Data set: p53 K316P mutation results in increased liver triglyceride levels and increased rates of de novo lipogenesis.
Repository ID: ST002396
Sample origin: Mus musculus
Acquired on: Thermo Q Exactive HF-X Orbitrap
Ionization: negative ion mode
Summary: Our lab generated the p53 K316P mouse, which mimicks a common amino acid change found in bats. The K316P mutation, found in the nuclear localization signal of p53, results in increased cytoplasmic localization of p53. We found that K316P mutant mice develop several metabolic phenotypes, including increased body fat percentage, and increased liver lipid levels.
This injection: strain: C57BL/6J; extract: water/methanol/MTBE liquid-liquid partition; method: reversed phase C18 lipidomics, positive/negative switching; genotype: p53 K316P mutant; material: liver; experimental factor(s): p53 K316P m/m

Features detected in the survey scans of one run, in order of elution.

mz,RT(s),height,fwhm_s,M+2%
590.347,170,9.8e5,17,13
530.326,170,6.3e5,14,-
1185.837,170,1.1e5,14,-
1228.830,170,7.9e4,14,-
348.991,170,6.8e4,8,-
454.037,170,6.7e4,8,-
680.035,170,6.6e4,7,-
305.249,171,1.3e5,15,-
862.521,171,1.1e5,20,-
260.021,172,9.9e4,16,-
350.988,172,8.8e4,28,-
1765.946,174,1.2e5,23,-
219.845,174,8.9e4,13,-
282.982,174,8.3e4,23,-
279.164,174,7.4e4,15,-
432.992,174,7.4e4,13,-
509.289,175,1.7e5,15,-
861.619,176,1.2e5,14,-
379.000,176,9.5e4,36,-
580.340,177,1.6e5,15,-
235.926,177,1.0e5,30,-
451.001,178,1.1e5,15,-
218.750,180,2.2e5,17,-
579.051,180,9.9e4,10,-
502.295,180,8.7e4,10,-
455.014,180,7.5e4,16,-
228.947,180,6.7e4,11,-
1091.754,181,1.8e5,144,-
454.037,181,1.1e5,13,-
236.996,181,1.0e5,7,-
300.991,181,9.3e4,26,-
281.003,181,5.9e4,11,-
1800.122,182,1.2e5,34,-
542.090,182,1.2e5,11,-
374.988,182,9.6e4,7,-
327.006,183,1.0e5,21,-
392.998,183,9.9e4,10,-
365.004,185,1.0e5,9,-
861.604,185,9.8e4,13,-
413.005,185,7.6e4,8,-
